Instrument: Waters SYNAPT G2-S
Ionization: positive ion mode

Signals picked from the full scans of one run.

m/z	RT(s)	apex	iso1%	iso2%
177.129	282	9.8e1	-	-
280.875	282	9.2e1	-	-
104.010	282	2.6e2	-	-
144.081	282	1.7e2	-	-
101.964	282	1.6e2	-	-
151.921	283	4.2e2	-	-
194.939	283	1.1e2	-	-
120.011	283	9.3e1	-	-
136.061	283	2.5e2	-	-
218.867	283	2.4e2	-	-
192.938	283	2.1e2	-	-
191.144	283	1.3e2	-	-
138.990	283	1.0e2	-	-
241.883	283	2.4e2	-	-
236.936	283	1.8e2	-	-
242.889	283	1.2e2	-	-
396.788	283	1.2e2	-	-
94.961	283	1.0e2	-	-
155.974	283	9.2e1	-	-
301.860	283	8.8e1	-	-
230.888	284	3.7e2	-	-
111.969	284	3.0e2	-	-
140.068	284	1.9e2	-	-
208.944	284	1.2e2	-	-
186.898	284	8.6e1	-	-
173.048	284	8.5e1	-	-
190.932	284	3.3e2	-	-
116.976	284	2.4e2	-	-
213.887	284	1.4e2	-	-
127.981	284	1.3e2	-	-
233.074	285	1.6e2	-	-
138.972	285	1.5e2	-	-
269.907	285	1.3e2	-	-
247.891	285	1.2e2	-	-
181.107	285	1.0e2	-	-
114.967	286	3.7e2	-	-
102.013	286	3.6e2	-	-
166.961	286	1.2e2	-	-
136.920	286	1.1e2	-	-
126.986	286	1.1e2	-	-
